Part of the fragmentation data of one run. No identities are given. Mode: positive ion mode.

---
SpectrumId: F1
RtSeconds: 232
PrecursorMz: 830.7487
peakList:
  286.1762: 100
  183.1503: 53
  211.1439: 25
  159.0780: 10
  212.1465: 10
  287.1788: 10
  189.1219: 9
  288.1823: 9
  240.1336: 8
  215.1055: 6
  604.2598: 6
  385.2404: 6
  674.2894: 6
  766.3411: 6
  184.1538: 5
  126.0555: 5
  517.2495: 5
  197.1304: 5
  275.1747: 5
  355.1683: 5
  573.7524: 4
  284.1230: 4
  373.1697: 4
  725.3470: 4
  620.4122: 4
  185.1651: 4
  645.2569: 4
  302.1364: 4
  170.1230: 4
  412.2244: 4
  530.2797: 4
  541.2209: 4
  737.4196: 4
  812.6839: 4
  258.1406: 4
  188.1150: 4

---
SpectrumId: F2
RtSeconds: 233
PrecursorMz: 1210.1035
peakList:
  286.1759: 100
  211.1450: 21
  183.1508: 18
  385.2406: 16
  1210.0974: 13
  287.1775: 11
  126.0570: 9
  500.3093: 9
  1067.5179: 8
  168.0662: 8
  204.0862: 8
  189.1217: 8
  859.3787: 8
  1068.5211: 8
  1009.9771: 7
  1068.0255: 7
  1008.9807: 7
  302.1683: 6
  1017.9885: 6
  365.1020: 6
  270.1426: 6
  887.5301: 6
  867.8878: 6
  133.9856: 6
  795.3687: 6
  943.9265: 6
  232.1018: 6
  925.0010: 6
  1018.4763: 5
  288.1845: 5
  800.3627: 5
  212.1550: 5
  544.7783: 5
  715.2373: 5
  1007.7496: 5
  393.2846: 5

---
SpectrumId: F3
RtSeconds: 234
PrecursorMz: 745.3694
peakList:
  286.1763: 100
  183.1494: 63
  211.1439: 43
  185.0555: 27
  189.1196: 25
  86.0980: 19
  175.0686: 18
  302.1701: 18
  728.4017: 14
  214.0791: 13
  300.1512: 13
  260.0865: 13
  101.1094: 11
  536.2057: 11
  186.0850: 11
  157.0609: 11
  164.9242: 11
  519.2464: 11
  212.1469: 10
  145.0573: 10
  175.8590: 10
  187.1477: 10
  509.2618: 10
  346.1765: 10
  228.1756: 10
  266.8239: 10
  280.1597: 10
  546.1815: 10
  709.2618: 10
  725.8449: 10
  451.0010: 9
  326.1803: 9
  555.2816: 9
  199.1197: 9
  252.1344: 9
  286.2412: 9

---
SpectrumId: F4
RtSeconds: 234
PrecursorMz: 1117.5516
peakList:
  286.1765: 100
  287.1813: 22
  365.1019: 22
  211.1461: 19
  186.0751: 16
  189.1235: 13
  916.9174: 13
  668.7668: 13
  183.1494: 12
  204.0858: 11
  252.1375: 11
  184.1604: 11
  925.4392: 10
  974.4654: 10
  86.0992: 10
  801.8400: 9
  263.1351: 9
  667.7910: 9
  824.9017: 9
  231.1609: 9
  213.1558: 9
  776.3058: 9
  60.0179: 9
  489.2886: 8
  926.4263: 8
  178.1015: 8
  330.1883: 8
  618.8337: 8
  850.3894: 8
  892.9246: 8
  212.1495: 8
  284.1588: 8
  884.4059: 8
  774.8665: 8
  1090.4884: 8
  385.1253: 8

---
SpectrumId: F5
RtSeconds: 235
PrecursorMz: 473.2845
peakList:
  102.0914: 100
  123.1164: 40
  473.2873: 23
  299.0939: 15
  302.1980: 14
  103.0964: 12
  172.0975: 11
  125.1021: 11
  375.9300: 10
  356.8311: 10
  48.9954: 10
  306.0030: 10
  128.1093: 10
  282.0995: 10
  298.2051: 10
  121.0992: 9
  386.4590: 9
  132.9155: 9
  382.1375: 9
  195.0093: 9
  244.1311: 9
  148.9537: 9
  241.1660: 9
  277.1467: 9
  113.0096: 9
  155.0880: 9
  351.9925: 9
  202.1025: 8
  244.9269: 8
  363.1939: 8
  377.3999: 8
  146.0614: 8
  313.8910: 8
  95.0428: 8
  134.0569: 8
  221.0023: 8

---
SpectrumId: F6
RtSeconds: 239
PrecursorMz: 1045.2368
peakList:
  243.1091: 100
  372.1532: 68
  862.4752: 52
  280.1647: 49
  572.3307: 44
  485.2351: 42
  426.2350: 40
  729.3989: 37
  252.1100: 36
  211.1421: 36
  782.9029: 35
  282.1776: 33
  169.1329: 33
  598.3203: 32
  687.3810: 32
  408.2187: 30
  863.4821: 30
  183.1496: 29
  701.8756: 28
  784.9340: 28
  468.2125: 27
  448.2291: 27
  197.1291: 27
  298.1752: 27
  866.4835: 27
  132.0762: 26
  205.1191: 26
  529.2990: 26
  645.3376: 25
  456.2690: 25
  644.8293: 25
  599.3179: 23
  136.0767: 23
  615.3613: 21
  687.8760: 21
  572.8287: 21

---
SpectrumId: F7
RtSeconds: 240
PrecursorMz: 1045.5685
peakList:
  243.1097: 100
  372.1571: 90
  598.3212: 79
  197.1288: 77
  298.1754: 68
  485.2382: 63
  136.0761: 61
  644.8328: 59
  862.4764: 54
  701.8764: 50
  211.1457: 46
  464.2265: 45
  132.0758: 41
  426.2332: 41
  687.3784: 39
  486.2328: 35
  740.3674: 33
  205.1189: 32
  110.0706: 32
  183.1468: 32
  572.3423: 30
  711.3929: 30
  204.0841: 29
  599.3229: 29
  863.4822: 29
  683.4077: 29
  688.3803: 28
  226.0858: 28
  693.3740: 28
  315.1978: 27
  448.2327: 27
  996.0189: 26
  215.1124: 26
  866.4511: 26
  379.2095: 26
  415.2568: 26

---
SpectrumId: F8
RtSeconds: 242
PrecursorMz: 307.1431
peakList:
  209.0711: 100
  191.0598: 69
  173.0491: 41
  155.0383: 23
  131.0028: 13
  210.0738: 12
  307.1419: 8
  192.0611: 6
  167.0233: 5
  174.0510: 4
  289.1279: 3
  149.0119: 3

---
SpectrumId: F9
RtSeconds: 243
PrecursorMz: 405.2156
peakList:
  209.0698: 100
  191.0610: 45
  173.0500: 38
  155.0385: 23
  307.1424: 18
  192.0617: 12
  289.1304: 10
  227.0808: 9
  308.1463: 7
  215.0667: 4
  174.0514: 4
  352.8958: 4
  357.9437: 3
  141.1285: 3
  290.9453: 3
  64.9830: 3
  100.9896: 3
  211.1126: 3
  367.1827: 3

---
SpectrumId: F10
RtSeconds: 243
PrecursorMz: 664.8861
peakList:
  263.1395: 100
  197.1288: 27
  203.1217: 25
  169.1341: 25
  264.1414: 17
  155.1180: 15
  438.3049: 13
  310.2099: 12
  129.1023: 10
  328.1709: 10
  242.1875: 9
  399.2218: 8
  104.0531: 7
  231.1170: 7
  525.3388: 7
  286.1409: 6
  199.1077: 6
  86.0959: 6
  181.0980: 6
  527.3182: 6
  214.0921: 5
  170.1359: 5
  353.2188: 5
  439.3024: 5
  312.1883: 5
  404.7724: 5
  197.1626: 5
  204.1255: 4
  250.1163: 4
  295.1787: 4
  640.3975: 4
  339.2144: 4
  166.0902: 4
  187.1484: 4
  381.2114: 3
  110.0963: 3

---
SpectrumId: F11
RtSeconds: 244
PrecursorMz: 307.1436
peakList:
  209.0706: 100
  191.0591: 60
  173.0486: 30
  131.0048: 25
  155.0388: 18
  265.0919: 17
  210.0743: 13
  210.1029: 12
  165.0869: 11
  149.0119: 10
  133.1012: 10
  181.0611: 10
  271.1208: 10
  157.1072: 9
  136.9308: 9
  189.9681: 9
  132.9041: 9
  172.9635: 9
  182.0280: 9
  184.1259: 9
  146.0687: 8
  246.1387: 8
  289.1323: 8
  100.9916: 8
  156.0426: 8
  84.9484: 8
  193.0540: 8
  85.0107: 8
  218.8887: 8
  114.0878: 7
  180.0354: 7
  97.0592: 7
  123.0804: 7
  132.0027: 7
  161.1266: 7
  227.0844: 7

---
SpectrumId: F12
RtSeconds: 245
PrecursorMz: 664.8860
peakList:
  263.1396: 100
  155.1197: 69
  169.1350: 69
  197.1273: 56
  203.1237: 49
  622.0262: 27
  231.1144: 27
  438.3059: 24
  158.0980: 23
  217.1336: 19
  527.3240: 19
  264.1404: 18
  327.2332: 18
  120.0803: 17
  136.0888: 17
  168.8757: 16
  153.1436: 15
  312.1978: 15
  471.9712: 15
  198.1298: 15
  155.0758: 15
  186.0840: 15
  346.7206: 15
  402.8626: 15
  489.3109: 15
  166.0886: 14
  263.1804: 14
  526.9301: 14
  93.0726: 14
  200.1056: 14
  333.0675: 14
  310.2462: 14
  553.8822: 14
  615.3380: 14
  151.0866: 14
  171.1126: 14

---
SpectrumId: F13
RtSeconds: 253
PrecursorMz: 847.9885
peakList:
  570.2886: 100
  213.1585: 78
  620.3210: 78
  570.7920: 74
  619.8218: 70
  231.1724: 54
  185.1649: 50
  676.3602: 47
  732.9086: 46
  129.1015: 44
  521.2527: 43
  326.2447: 37
  520.7537: 36
  556.2880: 35
  713.3600: 33
  456.7314: 31
  676.8571: 30
  734.4000: 29
  428.2197: 25
  228.1768: 24
  556.7932: 24
  325.2265: 23
  811.4279: 23
  214.1585: 23
  457.2243: 23
  492.2415: 23
  654.3655: 22
  733.4043: 22
  200.1837: 22
  584.3159: 22
  671.2936: 22
  782.9340: 21
  443.2316: 20
  313.1876: 20
  511.7529: 20
  620.8299: 20

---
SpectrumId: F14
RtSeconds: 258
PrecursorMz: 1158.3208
peakList:
  199.1831: 100
  215.1404: 59
  227.1758: 46
  1143.6531: 43
  313.1865: 43
  408.2180: 33
  357.1811: 31
  711.4113: 30
  454.3097: 28
  485.2326: 28
  298.1743: 27
  871.5074: 27
  86.0954: 27
  340.2593: 27
  212.1024: 26
  785.4545: 26
  572.8270: 25
  465.2167: 25
  398.2397: 24
  1144.6588: 24
  200.1042: 23
  341.2178: 23
  464.2274: 23
  1150.6670: 23
  101.0674: 23
  426.2679: 23
  230.1144: 22
  961.5629: 22
  1069.5641: 22
  587.3785: 22
  1156.1262: 22
  862.4820: 21
  356.1942: 21
  729.3960: 21
  228.1760: 21
  636.8525: 21

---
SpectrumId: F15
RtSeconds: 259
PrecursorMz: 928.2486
peakList:
  313.1866: 100
  200.1031: 70
  86.0970: 50
  266.1230: 45
  211.1411: 43
  282.1852: 41
  183.1500: 41
  172.1088: 40
  184.1511: 40
  522.3250: 36
  409.2405: 36
  598.3164: 35
  296.1867: 34
  159.1118: 33
  136.0764: 32
  416.2559: 32
  205.1154: 31
  729.4062: 30
  426.2654: 30
  449.2350: 30
  101.0729: 28
  448.2312: 28
  154.0972: 28
  521.2980: 27
  155.0800: 27
  258.1210: 27
  110.0708: 27
  243.1118: 26
  335.1881: 26
  885.4572: 26
  200.1279: 26
  199.1793: 25
  280.1662: 25
  356.1931: 25
  295.1722: 24
  285.1919: 23

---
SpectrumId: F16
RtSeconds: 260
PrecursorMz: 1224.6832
peakList:
  313.1876: 100
  200.1029: 53
  426.2726: 52
  427.2662: 29
  295.1736: 22
  86.0949: 22
  183.1488: 22
  172.1092: 21
  381.2491: 20
  1224.6658: 19
  298.2129: 19
  110.0709: 18
  539.3535: 18
  426.2398: 17
  785.4391: 17
  485.2383: 17
  786.4512: 17
  863.4957: 16
  894.4791: 16
  1143.6650: 16
  182.0930: 16
  729.4056: 16
  118.0841: 15
  409.2480: 15
  155.0852: 15
  183.0749: 15
  280.1629: 14
  1154.6378: 14
  1023.5979: 14
  186.0741: 13
  782.4435: 13
  340.2512: 13
  522.3262: 13
  862.4759: 13
  104.0549: 13
  667.3625: 13

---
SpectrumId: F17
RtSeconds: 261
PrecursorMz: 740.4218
peakList:
  187.1079: 100
  188.1110: 32
  120.0815: 29
  340.1590: 23
  410.2379: 22
  566.3148: 19
  181.0935: 19
  426.2617: 19
  129.1026: 16
  391.3002: 15
  555.0099: 15
  226.1186: 15
  355.1223: 15
  282.1790: 14
  183.1495: 14
  229.0863: 13
  494.8517: 13
  652.9720: 13
  608.4291: 13
  314.1728: 12
  299.9343: 12
  84.0840: 12
  503.7859: 12
  679.3988: 12
  213.1256: 12
  217.1335: 12
  96.0805: 11
  297.2105: 11
  725.9145: 11
  174.0370: 11
  247.1344: 11
  709.4279: 11
  318.1853: 11
  518.2594: 11
  596.3323: 11
  629.9600: 11

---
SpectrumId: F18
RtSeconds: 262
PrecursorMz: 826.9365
peakList:
  263.1410: 100
  245.1308: 33
  112.0733: 24
  170.1464: 21
  246.1335: 20
  329.1518: 20
  512.2977: 20
  169.1295: 19
  525.3384: 17
  221.1117: 16
  273.1294: 16
  499.2408: 16
  83.9528: 16
  102.0912: 16
  381.2133: 16
  467.2970: 16
  226.1268: 15
  155.0831: 15
  401.7459: 15
  607.9928: 14
  551.0178: 14
  355.1622: 14
  719.3419: 14
  174.0632: 13
  201.1245: 13
  172.1096: 13
  253.8132: 13
  286.1369: 13
  676.4332: 13
  229.0983: 13
  293.0307: 13
  126.0533: 13
  166.1049: 13
  410.2330: 13
  555.8110: 13
  719.3899: 13

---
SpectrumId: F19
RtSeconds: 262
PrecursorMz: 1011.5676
peakList:
  226.1206: 100
  215.1418: 76
  566.3262: 64
  169.1360: 61
  268.1654: 55
  318.1820: 43
  169.0981: 40
  410.2364: 40
  183.1479: 39
  452.2147: 36
  770.4153: 35
  339.2387: 33
  248.1573: 32
  367.2325: 32
  310.2103: 30
  102.0530: 30
  110.0723: 30
  426.2822: 29
  567.3295: 29
  883.4979: 29
  368.2331: 28
  677.3969: 27
  572.3246: 27
  197.1286: 26
  771.4175: 26
  411.2217: 25
  282.1816: 24
  319.1817: 24
  565.2949: 24
  200.1405: 23
  692.3615: 22
  204.0871: 22
  523.3186: 22
  761.3992: 22
  211.1457: 21
  422.2502: 21

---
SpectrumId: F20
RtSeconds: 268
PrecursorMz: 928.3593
peakList:
  263.1416: 100
  226.1200: 93
  169.1328: 70
  198.1251: 45
  410.2393: 44
  211.1438: 41
  566.3256: 40
  268.1644: 34
  453.2406: 32
  169.0976: 30
  340.2023: 28
  205.0974: 27
  197.1264: 26
  200.1533: 26
  181.0991: 25
  622.3738: 25
  136.0760: 24
  264.1412: 24
  282.1814: 24
  731.4040: 23
  183.1509: 23
  367.2317: 23
  425.2503: 22
  199.1070: 22
  368.2456: 22
  383.2498: 22
  451.2235: 21
  141.1061: 21
  680.4046: 21
  240.1726: 20
  454.2448: 20
  310.2111: 19
  124.1147: 19
  730.9202: 19
  107.0529: 18
  394.2353: 18

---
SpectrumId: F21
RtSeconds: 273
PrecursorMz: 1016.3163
peakList:
  169.1340: 100
  325.1884: 86
  197.1278: 70
  396.2247: 65
  280.1688: 47
  572.3289: 47
  622.3897: 46
  211.1454: 41
  298.1798: 38
  205.1188: 36
  933.5185: 35
  365.2099: 34
  183.1487: 34
  509.3096: 31
  729.3992: 31
  143.1180: 29
  226.1195: 28
  415.2590: 28
  110.0729: 26
  666.3514: 26
  230.1121: 26
  326.1960: 25
  730.3988: 25
  426.2343: 25
  871.5018: 22
  405.2250: 22
  572.8324: 22
  84.0450: 21
  680.4168: 21
  863.4801: 21
  470.2740: 21
  740.3828: 20
  554.2997: 20
  427.2375: 19
  171.1138: 19
  940.5400: 19

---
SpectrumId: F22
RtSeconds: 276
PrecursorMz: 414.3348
peakList:
  414.3361: 100
  91.0565: 11
  102.0912: 9
  298.9058: 8
  163.0753: 8
  161.1240: 7
  261.2039: 7
  206.1510: 7
  235.1309: 7
  98.0965: 7
  316.9163: 7
  327.0280: 7
  330.9508: 7
  331.9496: 7
  399.2079: 7
  242.0206: 7
  227.1078: 6
  399.2993: 6
  296.9774: 6
  149.0119: 6
  209.0869: 6
  285.1055: 6
  286.9175: 6
  373.9438: 6
  249.1102: 6
  150.0157: 6
  194.9982: 6
  123.1237: 5
  317.9540: 5
  186.9716: 5
  235.9424: 5
  306.0690: 5
  157.0648: 5
  370.0792: 5
  219.0180: 5
  375.9338: 5

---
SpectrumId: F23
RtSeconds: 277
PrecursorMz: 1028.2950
peakList:
  183.1497: 100
  354.1765: 78
  226.1191: 67
  169.1334: 64
  243.1444: 63
  197.1274: 52
  198.1246: 50
  261.1239: 47
  784.4520: 46
  136.0752: 39
  572.3269: 39
  205.1166: 38
  604.3326: 37
  211.1446: 36
  862.4822: 34
  84.0438: 34
  890.0221: 31
  323.1716: 31
  325.1878: 30
  365.2144: 30
  185.1274: 28
  280.1653: 28
  298.1780: 28
  905.4849: 28
  456.2733: 27
  227.1162: 27
  711.3998: 27
  890.5247: 27
  226.1559: 27
  356.1919: 26
  711.0628: 25
  326.1837: 24
  648.4386: 24
  660.8690: 24
  507.2959: 24
  453.2451: 23

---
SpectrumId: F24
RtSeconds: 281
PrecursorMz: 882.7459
peakList:
  226.1187: 100
  211.1439: 74
  136.0772: 71
  227.1013: 55
  183.1509: 44
  116.0732: 43
  120.0805: 38
  341.1801: 37
  197.1317: 34
  310.2075: 34
  169.1002: 28
  344.2029: 27
  110.0716: 25
  367.2325: 23
  233.1289: 23
  169.1370: 23
  251.1595: 22
  313.1844: 22
  487.2798: 22
  806.9534: 22
  263.1394: 21
  339.1631: 21
  867.9895: 21
  232.1139: 21
  240.1687: 21
  249.0945: 20
  432.7584: 20
  438.2050: 20
  340.1689: 20
  454.2659: 20
  559.6558: 20
  533.3189: 20
  437.2206: 19
  507.2181: 19
  560.8394: 19
  838.4650: 19

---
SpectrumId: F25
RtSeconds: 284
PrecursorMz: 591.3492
peakList:
  278.1906: 100
  233.1330: 24
  279.1942: 22
  234.1376: 5
  117.0691: 5
  191.0867: 4
  105.0701: 4
  280.1983: 3

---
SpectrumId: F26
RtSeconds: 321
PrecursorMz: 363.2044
peakList:
  237.1023: 100
  219.0907: 31
  201.0817: 31
  183.0704: 17
  363.2042: 14
  238.1063: 12
  95.0874: 8
  220.0927: 7
  202.0811: 6
  345.1906: 6
  171.1018: 5
  260.1169: 5
  255.1120: 4
  349.1897: 4
  327.1900: 3
  117.0689: 3
  273.0792: 3
  172.9895: 3
  195.0981: 3
  206.0340: 3
  239.1080: 3
  153.0917: 3
  250.9740: 3
  253.1833: 3
  266.9601: 3

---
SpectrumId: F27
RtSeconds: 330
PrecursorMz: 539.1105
peakList:
  539.1097: 100
  480.0952: 26
  184.0737: 18
  455.0672: 16
  537.0873: 16
  423.0709: 15
  104.1102: 13
  481.1077: 13
  359.1557: 12
  453.1112: 12
  452.0818: 11
  482.0990: 11
  325.1992: 11
  360.1434: 9
  341.9107: 9
  296.9332: 9
  180.1128: 9
  201.0853: 9
  267.0579: 9
  450.0941: 9
  468.0796: 9
  220.9611: 9
  408.1022: 9
  232.9992: 9
  270.9310: 8
  312.1889: 8
  142.9480: 8
  285.1091: 8
  441.0915: 8
  256.1177: 8
  194.0862: 8
  219.0064: 8
  382.9581: 8
  394.0943: 7
  290.0577: 7
  335.1956: 7

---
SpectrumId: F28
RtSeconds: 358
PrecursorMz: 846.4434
peakList:
  119.0858: 100
  415.2120: 55
  437.1930: 50
  135.0806: 36
  281.1378: 24
  416.2143: 14
  120.0896: 12
  147.0663: 12
  129.0533: 6
  136.0842: 5
  282.1399: 4
  133.0636: 3
  438.1951: 3

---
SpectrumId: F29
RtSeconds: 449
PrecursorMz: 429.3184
peakList:
  429.3191: 100
  311.2992: 19
  171.1176: 18
  343.2147: 13
  365.1035: 13
  87.0444: 11
  234.1629: 9
  354.9677: 8
  311.1819: 8
  344.9943: 8
  355.2053: 8
  120.1017: 8
  341.2349: 8
  136.0878: 8
  239.9872: 8
  295.1684: 8
  275.1980: 8
  323.1397: 7
  198.9684: 7
  297.1765: 7
  272.9306: 7
  327.1974: 7
  341.1064: 7
  427.1408: 7
  174.9641: 6
  258.9442: 6
  284.1970: 6
  200.0972: 6
  227.0571: 6
  300.8820: 6
  284.9347: 6
  326.3063: 6
  343.2722: 6
  389.1958: 6
  187.1105: 6
  193.1596: 6

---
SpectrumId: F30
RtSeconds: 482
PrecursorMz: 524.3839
peakList:
  241.0217: 100
  405.2182: 51
  402.2226: 41
  239.2372: 41
  239.0232: 40
  208.9961: 38
  403.2135: 38
  243.0135: 37
  240.1243: 34
  314.1739: 28
  347.1876: 25
  195.0955: 20
  353.2645: 20
  257.2515: 19
  93.0765: 19
  134.9584: 19
  359.2423: 18
  223.0000: 17
  406.2244: 16
  238.0309: 16
  404.2154: 15
  195.0650: 15
  174.9877: 14
  97.1004: 14
  150.9914: 14
  114.9707: 14
  211.1068: 14
  185.0928: 13
  423.2167: 13
  220.0136: 13
  242.0304: 13
  328.1796: 13
  89.0626: 13
  307.1518: 13
  179.0765: 12
  387.2126: 12

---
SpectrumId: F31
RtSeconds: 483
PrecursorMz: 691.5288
peakList:
  691.5298: 100
  240.1311: 15
  241.0220: 12
  239.2384: 11
  239.0228: 10
  361.2683: 9
  95.0859: 8
  241.1255: 8
  240.2363: 7
  403.2177: 6
  208.9964: 6
  479.2536: 6
  406.2319: 6
  221.2305: 5
  359.7417: 5
  405.2126: 5
  463.2317: 5
  435.2852: 5
  329.1742: 4
  102.0712: 4
  221.1414: 4
  243.0227: 4
  109.1032: 4
  123.1171: 4
  459.2354: 4
  313.2752: 4
  245.1337: 4
  434.3033: 4
  97.1046: 4
  363.9863: 4
  121.0150: 4
  90.9750: 4
  142.9598: 4
  187.0275: 4
  187.0614: 4
  453.2986: 4

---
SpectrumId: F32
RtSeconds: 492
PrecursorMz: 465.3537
peakList:
  465.3538: 100
  171.1391: 13
  184.8892: 10
  239.1510: 9
  263.1254: 7
  351.8247: 7
  251.1600: 7
  127.0237: 7
  454.6600: 7
  82.9450: 7
  389.1876: 7
  185.0224: 6
  321.8187: 6
  402.6788: 6
  109.0655: 6
  185.1982: 6
  240.0794: 6
  244.9674: 6
  268.1503: 6
  225.0396: 6
  450.9166: 6
  342.2120: 6
  355.2521: 6
  409.2150: 6
  227.0389: 5
  399.7841: 5
  420.2094: 5
  203.2247: 5
  305.2628: 5
  447.8236: 5
  147.1108: 5
  304.9920: 5
  324.9572: 5
  367.2092: 5
  184.0935: 5
  349.2143: 5

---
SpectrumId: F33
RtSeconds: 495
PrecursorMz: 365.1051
peakList:
  365.1045: 100
  319.1916: 16
  337.2047: 13
  87.0611: 12
  233.0872: 11
  172.0967: 11
  90.9769: 11
  233.1570: 10
  304.0971: 10
  305.0720: 10
  150.0329: 9
  131.0043: 9
  143.0002: 9
  265.1026: 9
  304.1977: 9
  339.2181: 8
  163.0729: 8
  170.1361: 8
  220.9906: 8
  154.0945: 7
  185.1902: 7
  217.1189: 7
  325.0757: 7
  347.0945: 7
  318.8836: 7
  324.3628: 7
  349.0972: 7
  185.0171: 7
  363.2145: 7
  191.1838: 7
  363.2493: 7
  217.2009: 7
  305.1414: 7
  321.2236: 7
  213.1537: 6
  264.2682: 6

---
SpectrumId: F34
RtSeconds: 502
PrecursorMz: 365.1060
peakList:
  365.1049: 100
  179.1453: 19
  209.1186: 16
  79.0523: 15
  347.0934: 13
  185.1388: 12
  256.0318: 12
  360.2489: 12
  111.0801: 11
  163.9625: 11
  177.1425: 11
  319.0007: 11
  246.1917: 11
  327.2295: 11
  363.2660: 10
  116.9593: 10
  180.0674: 10
  125.1310: 10
  155.0881: 10
  171.0005: 10
  172.8851: 10
  331.2584: 10
  123.0826: 10
  143.0882: 10
  149.1357: 10
  184.0827: 10
  135.0831: 9
  158.0852: 9
  321.1736: 9
  187.0831: 8
  212.0725: 8
  337.2074: 8
  337.1454: 8
  349.3126: 8
  186.9037: 8
  284.0125: 8

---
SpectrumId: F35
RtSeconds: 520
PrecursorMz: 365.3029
peakList:
  87.0425: 100
  97.1004: 97
  324.3306: 84
  111.0781: 82
  170.9902: 81
  203.0491: 81
  194.0529: 79
  185.0414: 75
  237.1104: 74
  161.0963: 64
  317.2493: 64
  158.0854: 63
  158.9681: 63
  231.1006: 63
  220.1434: 60
  347.0963: 60
  347.1426: 60
  184.0693: 59
  218.8799: 58
  294.0253: 58
  319.2138: 58
  297.1832: 53
  319.1747: 53
  184.8846: 52
  311.1396: 52
  161.1292: 51
  235.1280: 51
  303.2277: 49
  321.1737: 49
  181.0905: 47
  194.0945: 45
  363.2509: 45
  185.9484: 44
  348.0988: 44
  72.0630: 41
  282.1530: 41

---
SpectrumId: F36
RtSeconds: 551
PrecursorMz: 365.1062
peakList:
  365.1061: 100
  184.8916: 24
  162.9055: 17
  158.9641: 14
  133.1128: 14
  307.0405: 11
  305.0815: 11
  120.0930: 11
  149.0242: 11
  97.1044: 10
  223.1503: 10
  248.1295: 10
  196.8515: 10
  245.0703: 10
  243.1417: 10
  305.1382: 10
  319.0294: 10
  202.8992: 9
  286.2213: 9
  90.9770: 9
  226.7368: 9
  265.2226: 9
  301.2098: 9
  327.2298: 9
  185.0145: 9
  300.8787: 8
  232.0900: 8
  206.0372: 8
  237.0830: 8
  251.0532: 8
  309.1095: 8
  119.0800: 8
  185.8862: 8
  296.1289: 7
  179.1485: 7
  181.0853: 7

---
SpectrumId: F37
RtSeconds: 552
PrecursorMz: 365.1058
peakList:
  365.1070: 100
  145.1023: 11
  184.8890: 11
  162.9969: 10
  158.9641: 9
  177.1799: 9
  218.1984: 9
  252.8645: 9
  324.3131: 9
  335.3015: 9
  163.1467: 8
  218.8625: 8
  185.0432: 8
  320.1525: 8
  202.9004: 8
  347.1064: 8
  248.1359: 7
  185.0119: 7
  249.1389: 7
  178.0488: 7
  363.2173: 7
  90.9714: 7
  252.0054: 7
  150.0258: 6
  230.9861: 6
  338.3112: 6
  226.1686: 6
  245.2292: 6
  362.2973: 6
  213.0089: 6
  253.0668: 6
  222.2812: 6
  175.0037: 6
  179.1193: 6
  141.9612: 5
  241.1405: 5

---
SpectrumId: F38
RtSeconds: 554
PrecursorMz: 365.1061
peakList:
  365.1052: 100
  184.8877: 15
  168.9975: 8
  161.0210: 7
  220.2382: 7
  231.0527: 7
  148.9904: 7
  319.1967: 7
  148.1158: 7
  345.1757: 7
  280.9062: 6
  305.0726: 6
  164.9136: 6
  202.9010: 6
  203.0526: 6
  162.9970: 6
  146.0522: 6
  203.1260: 5
  135.0025: 5
  319.1665: 5
  184.0831: 5
  273.1774: 5
  233.8166: 5
  234.9121: 5
  323.1974: 5
  149.0244: 5
  156.9755: 5
  199.1454: 5
  226.9496: 5
  247.0913: 5
  130.9977: 5
  158.9642: 5
  221.1063: 5
  103.9010: 5
  236.8783: 5
  347.0956: 5

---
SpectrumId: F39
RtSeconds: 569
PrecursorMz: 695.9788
peakList:
  87.0444: 100
  675.9509: 85
  675.4360: 55
  203.1315: 48
  255.1544: 47
  365.1130: 47
  319.2188: 41
  117.0918: 38
  89.0486: 36
  693.4683: 35
  139.0783: 35
  216.9251: 33
  229.1401: 33
  293.3098: 33
  190.9084: 33
  157.1239: 32
  443.1465: 32
  290.7858: 31
  588.3928: 31
  184.8906: 30
  603.4061: 30
  693.8715: 30
  56.0514: 30
  200.1220: 30
  217.1828: 29
  145.0882: 29
  206.1421: 29
  491.7553: 29
  676.4592: 29
  99.0781: 28
  422.8262: 28
  217.0569: 27
  239.1222: 27
  441.3073: 27
  444.7339: 27
  328.8570: 26

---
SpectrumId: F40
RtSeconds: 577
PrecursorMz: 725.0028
peakList:
  87.0463: 100
  365.1137: 66
  203.1294: 63
  261.1764: 51
  649.4409: 43
  647.4058: 34
  477.2402: 30
  117.0935: 28
  284.8169: 27
  417.2497: 27
  86.8993: 26
  145.0901: 26
  233.1808: 26
  262.1804: 26
  244.8392: 25
  365.1590: 25
  510.8054: 25
  116.0792: 25
  357.1600: 24
  479.1528: 24
  490.3700: 24
  168.0914: 24
  346.7889: 24
  420.0654: 24
  390.1042: 24
  415.3243: 24
  601.1501: 24
  200.1211: 23
  341.2021: 23
  186.1411: 23
  725.0000: 23
  320.9650: 22
  350.8058: 22
  371.8120: 22
  592.3851: 22
  552.4041: 22

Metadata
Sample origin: Homo sapiens
Acquired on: maXis
Method: RPLC positive mode, maXis impact HD
Material: breast milk
Title: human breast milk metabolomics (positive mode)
